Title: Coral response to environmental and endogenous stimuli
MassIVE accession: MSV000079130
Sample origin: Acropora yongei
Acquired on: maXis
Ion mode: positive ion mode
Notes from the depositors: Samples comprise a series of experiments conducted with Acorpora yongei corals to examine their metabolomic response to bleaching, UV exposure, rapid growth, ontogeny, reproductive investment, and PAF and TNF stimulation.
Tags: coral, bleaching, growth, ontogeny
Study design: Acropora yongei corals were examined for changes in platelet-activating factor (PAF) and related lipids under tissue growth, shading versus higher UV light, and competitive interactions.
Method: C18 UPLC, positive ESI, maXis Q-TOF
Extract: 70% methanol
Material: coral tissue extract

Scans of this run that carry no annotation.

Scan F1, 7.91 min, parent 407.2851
# peak_mz, I
385.220, 15
369.215, 15
358.243, 15
315.264, 33
297.256, 16
296.156, 15
295.145, 16
292.157, 13
282.178, 43
281.171, 100
237.056, 15
217.197, 13
213.165, 13
205.227, 13
205.187, 14
199.154, 14
187.143, 13
185.138, 15
184.074, 24
177.166, 35
169.047, 39
161.143, 22
159.116, 14
149.094, 16
147.038, 14
142.095, 18
135.122, 18
131.082, 13
127.110, 24
122.868, 13
119.088, 13
109.100, 14
109.074, 17
107.088, 13
107.067, 13
105.068, 15

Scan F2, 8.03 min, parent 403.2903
# peak_mz, I
401.231, 7
401.195, 6
386.313, 8
386.278, 19
385.273, 100
384.319, 7
370.226, 7
363.290, 21
360.283, 8
350.280, 7
333.265, 6
329.158, 6
297.180, 9
293.223, 6
284.262, 9
274.146, 11
273.147, 9
243.184, 8
243.106, 7
235.136, 7
235.063, 7
227.176, 7
224.117, 9
201.173, 8
197.082, 7
191.148, 8
184.072, 6
175.148, 7
161.136, 7
156.997, 6
148.124, 7
144.095, 7
131.088, 7
129.096, 8
123.115, 6
123.076, 7

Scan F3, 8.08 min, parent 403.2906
# peak_mz, I
387.277, 27
386.274, 49
385.272, 100
382.753, 7
365.303, 7
364.298, 15
363.965, 5
363.901, 5
363.293, 58
361.309, 11
355.218, 4
351.193, 16
346.703, 6
344.398, 8
334.877, 14
331.263, 11
313.252, 8
308.228, 13
307.227, 9
304.272, 8
296.943, 12
289.247, 15
241.081, 14
237.182, 9
193.079, 14
179.148, 15
170.954, 11
158.971, 10

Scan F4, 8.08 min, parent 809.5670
# peak_mz, I
807.642, 11
807.584, 14
806.565, 11
749.511, 11
611.230, 9
584.815, 11
553.253, 9
549.379, 13
521.366, 10
454.125, 9
450.840, 11
439.223, 14
433.196, 11
431.266, 13
430.265, 34
429.263, 77
428.247, 20
427.244, 100
407.277, 11
404.206, 9
403.284, 73
403.235, 13
386.226, 13
381.115, 13
373.231, 10
361.173, 13
325.953, 14
318.895, 9
302.234, 12
268.965, 10
263.921, 9
243.051, 13
158.970, 38
145.062, 11
107.965, 14
104.998, 16

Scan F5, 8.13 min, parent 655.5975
# peak_mz, I
653.224, 7
605.209, 4
597.313, 4
591.815, 5
576.309, 4
570.795, 5
553.305, 6
548.848, 5
545.343, 4
543.365, 4
531.875, 6
470.285, 5
465.253, 4
427.249, 5
403.279, 6
388.835, 6
387.279, 5
384.250, 5
367.837, 5
364.179, 6
342.293, 4
341.204, 5
340.290, 20
339.287, 100
337.867, 4
337.219, 6
336.270, 5
325.195, 4
314.942, 7
301.208, 5
253.138, 6
249.155, 4
226.954, 10
194.945, 5
123.041, 7
109.097, 6

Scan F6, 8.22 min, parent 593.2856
# peak_mz, I
591.227, 72
590.225, 55
566.294, 67
565.264, 50
558.163, 53
549.279, 56
534.264, 50
533.260, 100
468.877, 53
462.260, 58
451.333, 65
449.263, 50
413.302, 62
391.365, 64
388.161, 67
385.279, 64
384.880, 50
370.865, 59
356.922, 68
341.180, 71
337.269, 80
335.251, 60
296.099, 73
277.163, 56
275.162, 77
265.176, 67
240.942, 73
240.093, 49
233.153, 58
223.132, 50
220.929, 65
213.113, 58
195.091, 54
192.112, 59
123.082, 53
93.068, 71

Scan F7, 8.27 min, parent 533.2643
# peak_mz, I
531.381, 16
531.332, 8
531.259, 9
530.429, 9
530.388, 8
528.410, 9
517.247, 19
516.415, 11
516.243, 26
515.242, 100
506.258, 14
505.247, 8
500.225, 10
490.231, 11
490.196, 12
487.270, 10
478.280, 11
477.232, 8
476.228, 11
449.762, 9
449.188, 11
435.232, 11
404.254, 9
392.859, 12
338.159, 8
311.135, 13
310.907, 10
299.073, 9
264.877, 11
262.919, 8
260.068, 11
248.140, 9
181.127, 11
128.955, 9
107.967, 9
106.950, 10

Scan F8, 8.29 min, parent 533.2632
# peak_mz, I
531.372, 13
519.305, 7
517.268, 13
517.243, 7
516.245, 26
515.389, 8
515.245, 100
511.142, 7
505.238, 8
500.347, 8
496.314, 9
489.280, 7
477.280, 7
464.345, 7
460.517, 7
419.276, 7
419.244, 6
391.347, 7
380.995, 6
361.267, 7
359.239, 8
352.134, 9
342.163, 7
341.189, 7
299.252, 7
291.196, 9
277.098, 6
274.846, 7
266.247, 6
257.245, 7
253.923, 8
246.938, 6
239.145, 7
237.146, 8
176.997, 10
168.970, 9

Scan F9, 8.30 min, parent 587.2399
# peak_mz, I
556.934, 31
546.255, 29
544.242, 100
543.241, 49
529.211, 29
528.219, 35
527.212, 68
514.224, 29
512.203, 30
511.214, 60
510.202, 39
509.191, 29
500.205, 41
499.200, 28
485.296, 38
484.228, 32
483.216, 52
482.220, 40
456.229, 35
455.253, 32
431.309, 41
404.867, 32
388.309, 46
355.153, 33
339.228, 37
327.139, 37
319.887, 46
301.212, 36
297.094, 34
281.120, 35
249.906, 29
239.049, 45
223.064, 40
194.123, 32
163.105, 47
107.967, 38

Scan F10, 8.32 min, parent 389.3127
# peak_mz, I
359.266, 6
301.166, 5
291.203, 6
249.104, 5
206.198, 5
205.160, 8
203.138, 9
193.160, 10
180.147, 19
179.144, 100
177.124, 7
174.149, 5
173.130, 6
164.121, 6
162.105, 5
162.067, 5
161.101, 6
159.118, 7
157.102, 5
151.115, 5
148.119, 5
147.114, 5
147.075, 5
137.096, 10
135.116, 9
133.102, 10
131.082, 5
123.080, 43
122.102, 6
121.105, 11
116.961, 6
109.102, 8
107.087, 9
105.065, 5
99.080, 6
93.068, 5

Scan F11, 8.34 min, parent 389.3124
# peak_mz, I
389.308, 18
357.278, 11
357.159, 12
301.207, 11
275.242, 14
266.201, 14
255.225, 14
229.156, 14
219.172, 12
215.181, 9
205.161, 10
205.141, 11
199.163, 9
195.114, 13
192.065, 11
191.143, 16
187.114, 13
180.147, 13
179.143, 100
175.148, 14
173.136, 11
162.095, 11
149.128, 14
147.117, 14
137.131, 12
137.101, 10
135.111, 10
135.080, 12
133.100, 11
124.080, 12
123.113, 10
123.080, 37
111.077, 13
109.099, 9
109.058, 15
105.071, 12

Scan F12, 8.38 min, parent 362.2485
# peak_mz, I
360.174, 81
359.242, 68
341.236, 66
325.252, 67
307.226, 81
265.082, 66
226.962, 60
225.045, 29
201.128, 68
193.079, 84
179.144, 100
158.963, 27
149.917, 25
143.019, 75
137.094, 71
133.101, 81
128.136, 55
123.078, 84
122.978, 81
102.956, 85

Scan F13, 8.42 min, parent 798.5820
# peak_mz, I
781.584, 9
781.548, 4
780.555, 12
673.460, 5
643.288, 4
634.485, 5
581.855, 6
523.892, 5
521.324, 5
509.332, 5
483.361, 5
463.208, 4
421.934, 5
393.306, 5
332.224, 5
331.228, 6
303.230, 9
302.924, 6
267.219, 5
239.176, 4
227.137, 4
223.130, 4
219.091, 4
216.108, 4
215.182, 4
211.157, 6
205.091, 4
186.081, 6
185.072, 5
184.074, 100
161.134, 7
159.119, 5
157.101, 5
155.068, 6
107.082, 5
104.111, 4

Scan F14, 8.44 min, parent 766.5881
# peak_mz, I
186.076, 4
185.077, 12
184.074, 100
124.999, 3

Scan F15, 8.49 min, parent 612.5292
# peak_mz, I
612.520, 100
610.494, 14
610.339, 9
551.265, 8
501.287, 9
474.215, 9
437.273, 9
409.880, 9
405.263, 11
403.259, 13
357.148, 9
356.281, 9
331.234, 9
303.138, 8
298.215, 13
297.206, 43
277.273, 8
268.124, 10
267.261, 9
259.116, 9
257.244, 11
254.098, 12
222.230, 13
196.178, 8
195.173, 16
193.121, 8
192.941, 10
187.174, 8
184.078, 12
177.162, 10
173.132, 10
167.164, 8
158.961, 8
144.102, 9
139.110, 8
135.003, 10

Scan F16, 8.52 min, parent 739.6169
# peak_mz, I
737.487, 13
700.246, 14
552.500, 10
545.738, 10
537.407, 10
533.226, 11
509.377, 12
498.912, 9
468.200, 9
418.784, 10
413.171, 14
408.315, 9
404.915, 9
403.275, 11
396.886, 10
386.234, 9
383.299, 18
382.302, 42
381.297, 100
381.058, 10
380.926, 16
380.316, 13
376.375, 9
328.888, 10
317.249, 11
310.911, 14
279.159, 13
236.919, 16
228.962, 13
226.954, 26
200.965, 9
184.075, 12
181.087, 12
175.948, 14
139.073, 10
107.965, 9

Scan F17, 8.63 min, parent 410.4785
# peak_mz, I
395.325, 79
394.412, 64
371.142, 64
367.341, 58
361.282, 74
359.269, 50
353.177, 64
331.220, 46
327.212, 49
323.883, 60
310.802, 26
265.122, 86
263.210, 69
261.186, 68
242.967, 68
235.139, 50
186.214, 60
184.075, 71
163.108, 50
161.053, 83
158.194, 50
150.129, 88
141.094, 100
109.066, 88

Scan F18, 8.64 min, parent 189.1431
# peak_mz, I
174.120, 16
173.858, 6
173.108, 11
150.129, 14
149.120, 47
148.112, 15
147.097, 17
134.096, 100
131.082, 10
128.969, 10
118.969, 18
107.086, 14
103.956, 19
93.070, 19

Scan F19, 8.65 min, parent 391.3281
# peak_mz, I
391.325, 14
346.000, 14
338.263, 14
336.263, 12
335.281, 11
335.257, 14
334.277, 13
321.235, 15
303.229, 13
301.136, 12
292.224, 12
279.083, 14
253.183, 14
205.160, 14
193.160, 17
180.151, 21
179.144, 100
178.130, 19
176.968, 13
176.151, 12
175.154, 34
171.116, 14
169.097, 14
166.129, 19
163.139, 15
151.109, 12
149.025, 11
148.122, 18
137.092, 16
123.119, 16
123.080, 47
121.098, 29
119.086, 19
109.106, 19
109.065, 25
96.092, 17

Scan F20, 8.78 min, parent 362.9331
# peak_mz, I
361.324, 33
361.247, 23
361.208, 39
361.165, 46
354.315, 25
340.013, 16
339.357, 13
305.137, 49
304.130, 37
300.887, 31
296.145, 44
294.934, 56
252.088, 22
251.166, 31
251.043, 27
250.857, 35
232.987, 38
226.955, 42
193.076, 34
193.052, 43
163.075, 31
161.136, 53
159.004, 24
158.965, 100
151.011, 24
150.129, 39
149.026, 59
123.084, 46

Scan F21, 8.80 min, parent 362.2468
# peak_mz, I
362.243, 100
360.383, 11
356.179, 5
350.180, 12
342.171, 10
314.295, 8
307.219, 9
275.189, 10
267.056, 11
230.065, 9
216.883, 9
187.149, 14
186.059, 13
179.143, 12
173.095, 6
169.099, 10
163.118, 14
159.119, 4
158.963, 8
149.019, 11
122.983, 9
97.097, 12

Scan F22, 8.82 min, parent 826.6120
# peak_mz, I
824.574, 8
823.390, 7
809.585, 8
808.591, 11
791.597, 7
763.480, 8
710.514, 12
630.434, 10
619.256, 7
601.429, 9
596.821, 12
588.275, 7
586.765, 8
583.482, 7
574.146, 8
556.863, 14
544.910, 7
472.899, 7
468.344, 7
466.881, 7
417.928, 8
409.211, 9
383.064, 7
381.302, 7
352.903, 8
336.938, 11
330.919, 7
276.905, 8
243.945, 7
222.081, 10
216.939, 10
213.163, 13
213.125, 10
198.924, 8
184.074, 100
158.968, 9

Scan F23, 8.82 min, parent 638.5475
# peak_mz, I
636.791, 34
635.316, 31
633.947, 30
616.787, 29
551.256, 35
508.756, 28
489.403, 56
482.809, 49
469.326, 41
433.764, 39
427.211, 28
415.219, 51
390.866, 39
365.132, 49
363.290, 32
362.926, 48
350.962, 42
324.815, 58
320.874, 35
295.197, 46
279.132, 44
277.111, 34
262.942, 39
242.933, 32
242.855, 45
237.148, 47
233.917, 54
226.952, 100
193.159, 38
171.071, 49
158.961, 52
151.153, 42
139.035, 56
133.088, 62
123.113, 45
109.097, 32

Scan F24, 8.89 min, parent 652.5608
# peak_mz, I
650.480, 40
603.516, 41
527.332, 41
466.383, 43
418.947, 62
409.783, 49
396.399, 40
396.310, 75
382.839, 43
379.858, 41
371.254, 44
367.315, 45
362.949, 50
353.117, 47
349.272, 42
338.950, 40
336.934, 40
314.860, 47
311.153, 68
310.213, 56
309.208, 56
309.131, 40
307.164, 59
261.225, 41
254.162, 47
252.881, 47
243.941, 51
230.926, 55
215.070, 56
207.174, 88
200.958, 100
189.156, 51
175.971, 51
158.958, 54
123.122, 55
95.084, 90

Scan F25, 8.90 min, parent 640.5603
# peak_mz, I
640.552, 100
638.544, 18
638.483, 13
637.631, 11
605.399, 12
591.597, 12
500.873, 13
427.874, 13
392.864, 12
388.831, 10
378.928, 16
366.926, 13
366.228, 12
356.280, 18
342.911, 10
342.178, 11
332.957, 12
310.935, 10
301.142, 12
298.210, 12
297.203, 31
295.183, 22
285.276, 18
267.281, 19
265.112, 14
264.931, 14
235.130, 13
226.950, 15
217.946, 12
197.074, 16
195.176, 15
171.064, 12
135.000, 14
121.099, 15
109.098, 14
107.049, 12

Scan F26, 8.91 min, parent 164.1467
# peak_mz, I
164.146, 7
149.121, 35
148.112, 26
147.109, 6
146.097, 7
136.110, 6
135.138, 9
135.105, 100
134.098, 57
122.096, 10
121.090, 7
120.080, 20
118.059, 4
108.065, 6
106.905, 4
106.062, 9
94.068, 7

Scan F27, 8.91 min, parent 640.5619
# peak_mz, I
638.535, 27
638.164, 19
638.053, 17
595.218, 18
579.249, 21
494.790, 24
492.880, 23
459.152, 18
401.295, 18
394.025, 23
390.769, 21
366.899, 20
349.246, 16
347.218, 33
331.187, 20
315.150, 25
301.930, 24
299.218, 27
298.977, 19
298.334, 16
298.209, 27
297.206, 100
297.132, 22
279.199, 26
267.263, 19
267.216, 30
255.165, 20
252.167, 19
243.206, 24
232.896, 16
226.959, 29
195.180, 39
177.164, 42
177.114, 26
158.966, 18
97.101, 25

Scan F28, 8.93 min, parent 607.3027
# peak_mz, I
589.429, 26
549.332, 31
549.259, 47
548.264, 45
547.267, 100
536.847, 30
533.385, 27
515.244, 29
509.340, 24
507.383, 24
473.241, 46
460.229, 25
421.320, 24
420.271, 27
352.261, 28
341.288, 32
335.252, 28
319.219, 25
318.224, 25
280.120, 25
270.983, 26
269.204, 24
267.212, 28
257.172, 25
255.203, 25
249.148, 27
233.117, 32
215.175, 29
213.032, 24
211.105, 32
200.954, 57
175.043, 29
160.117, 26
139.110, 53
131.090, 28
129.988, 31

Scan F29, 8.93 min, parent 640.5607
# peak_mz, I
638.541, 71
507.352, 19
451.279, 17
451.173, 17
440.404, 16
396.846, 20
356.287, 16
354.213, 22
335.252, 17
311.918, 20
298.210, 30
297.209, 100
285.932, 15
285.287, 20
268.267, 16
267.267, 19
243.942, 17
226.963, 15
200.947, 23
200.125, 27
195.181, 17
193.156, 16
191.187, 16
177.168, 20
172.956, 20
155.177, 20
153.165, 18
150.134, 18
149.131, 22
146.104, 17
136.117, 18
130.090, 15
121.099, 21
111.117, 24
104.877, 17
98.068, 22

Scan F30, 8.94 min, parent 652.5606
# peak_mz, I
651.032, 100
650.507, 76
649.530, 59
649.408, 54
593.403, 49
557.450, 62
530.517, 55
512.470, 53
457.753, 68
398.310, 60
396.306, 63
386.300, 53
384.854, 99
379.078, 60
370.291, 49
369.293, 74
368.268, 65
338.917, 50
335.194, 49
310.938, 55
309.235, 51
309.200, 53
267.271, 68
244.974, 97
243.962, 79
242.933, 58
237.100, 70
209.117, 82
207.178, 67
207.170, 68
197.043, 56
174.956, 51
165.168, 64
163.146, 64
151.111, 67
109.097, 56

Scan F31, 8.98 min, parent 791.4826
# peak_mz, I
791.475, 100
789.563, 17
788.556, 16
788.417, 6
784.895, 6
784.132, 6
772.102, 5
760.829, 8
730.482, 17
729.483, 42
728.335, 6
675.673, 6
675.181, 5
606.505, 9
605.493, 7
604.456, 7
583.504, 10
569.328, 6
521.174, 5
517.293, 6
515.272, 7
495.464, 5
447.913, 5
417.309, 8
417.299, 5
415.371, 6
403.276, 6
345.216, 7
343.085, 6
328.892, 6
318.878, 6
226.951, 9
206.061, 7
184.073, 21
175.149, 8
146.980, 15

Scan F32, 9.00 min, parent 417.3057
# peak_mz, I
417.300, 45
415.286, 11
415.168, 8
413.754, 10
387.289, 16
386.846, 13
386.275, 25
385.273, 100
364.289, 14
363.294, 18
361.893, 12
351.255, 12
298.325, 13
280.038, 15
239.195, 10
203.076, 10
189.091, 7
184.895, 10
181.080, 17
179.151, 12
167.141, 11
151.117, 14
150.127, 18

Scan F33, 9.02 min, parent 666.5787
# peak_mz, I
664.561, 40
663.402, 57
637.246, 38
605.482, 27
589.490, 33
559.485, 27
541.469, 28
540.476, 72
530.789, 26
483.843, 33
473.312, 28
465.216, 38
417.211, 34
398.876, 30
381.288, 26
364.233, 33
336.924, 26
329.243, 59
326.910, 34
301.077, 26
299.216, 27
298.218, 26
297.201, 67
293.276, 100
271.115, 30
270.146, 41
269.144, 37
243.943, 28
231.054, 34
226.943, 26
216.929, 32
216.106, 26
187.074, 29
158.959, 28
153.122, 27
135.005, 40

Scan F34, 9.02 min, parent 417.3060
# peak_mz, I
415.276, 5
394.305, 10
388.701, 6
388.289, 7
387.283, 6
386.270, 40
385.733, 3
385.270, 100
385.069, 3
383.754, 3
367.829, 3
364.294, 7
364.235, 3
363.289, 9
331.261, 6
328.177, 6
325.220, 5
310.132, 8
308.231, 8
307.216, 4
295.142, 4
274.163, 6
271.242, 8
237.225, 5
217.156, 8
216.927, 4
194.931, 10
184.077, 6
179.148, 15
163.148, 6
155.137, 6
124.991, 6
93.068, 10

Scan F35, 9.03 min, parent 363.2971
# peak_mz, I
331.264, 9
321.241, 5
308.234, 5
307.229, 15
307.153, 4
303.275, 5
289.255, 5
276.204, 4
275.200, 6
263.200, 5
233.194, 7
231.867, 3
193.162, 4
185.135, 4
180.147, 16
179.142, 100
167.141, 3
165.128, 9
161.134, 5
159.114, 5
149.131, 8
147.116, 5
145.101, 5
137.096, 4
135.078, 4
133.098, 5
124.120, 3
124.082, 9
123.080, 46
122.073, 5
121.100, 8
111.079, 5
109.100, 6
109.064, 19
107.085, 10
91.054, 3

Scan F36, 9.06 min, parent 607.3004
# peak_mz, I
605.417, 22
605.361, 22
604.602, 25
579.309, 29
576.262, 28
549.274, 25
548.305, 40
548.273, 67
547.316, 31
547.271, 57
525.757, 25
505.258, 25
485.324, 29
470.795, 39
438.507, 29
431.336, 29
423.961, 40
379.270, 27
365.141, 25
347.249, 33
344.902, 37
333.227, 45
332.842, 29
315.897, 29
295.188, 27
294.901, 45
265.965, 39
265.178, 45
258.871, 21
249.914, 22
249.109, 30
226.953, 26
221.117, 33
218.915, 25
200.949, 100
150.128, 39

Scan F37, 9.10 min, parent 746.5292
# peak_mz, I
743.771, 15
725.544, 22
635.734, 13
621.419, 13
614.755, 24
609.447, 18
603.502, 25
603.443, 21
553.179, 17
540.891, 16
533.346, 15
487.852, 17
485.323, 19
483.020, 13
472.922, 14
422.892, 16
404.896, 25
393.291, 14
388.828, 20
369.202, 22
367.102, 19
363.158, 13
355.151, 14
336.930, 21
335.089, 28
332.918, 22
331.159, 22
325.900, 22
294.948, 17
292.877, 19
287.969, 16
227.960, 25
226.951, 38
216.922, 18
200.952, 100
158.968, 22

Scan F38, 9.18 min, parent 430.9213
# peak_mz, I
429.351, 12
429.304, 8
429.275, 29
429.229, 11
429.182, 9
428.262, 15
426.830, 9
395.132, 13
393.970, 18
393.300, 54
388.828, 10
387.287, 15
373.270, 13
363.253, 11
361.327, 13
345.112, 15
343.189, 15
341.315, 12
315.080, 12
311.304, 10
294.939, 20
278.913, 10
275.174, 10
266.274, 12
258.092, 11
239.099, 24
226.952, 98
181.053, 14
164.080, 14
158.965, 100
127.114, 16
127.033, 13
111.115, 12
109.125, 7
109.101, 43
107.961, 14

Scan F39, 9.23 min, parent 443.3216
# peak_mz, I
440.524, 17
427.208, 6
413.470, 8
413.317, 6
412.290, 51
411.283, 100
394.444, 9
389.305, 15
380.891, 12
359.259, 8
329.101, 11
323.225, 18
313.161, 12
302.858, 15
285.298, 6
225.067, 20
216.910, 10
205.165, 10
155.106, 15
123.114, 14
115.066, 16

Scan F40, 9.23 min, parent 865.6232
# peak_mz, I
820.550, 3
682.814, 3
669.021, 4
657.810, 3
654.639, 3
630.856, 4
576.486, 3
557.301, 3
541.294, 3
527.863, 4
522.854, 3
514.889, 3
501.404, 3
497.312, 9
496.305, 26
495.396, 4
495.300, 100
458.803, 4
456.831, 3
440.234, 4
434.310, 3
428.443, 3
414.288, 4
413.269, 4
396.296, 3
396.161, 3
395.453, 4
395.302, 5
394.301, 16
393.298, 54
393.224, 3
353.192, 3
347.152, 3
295.153, 4
226.949, 11
200.945, 3
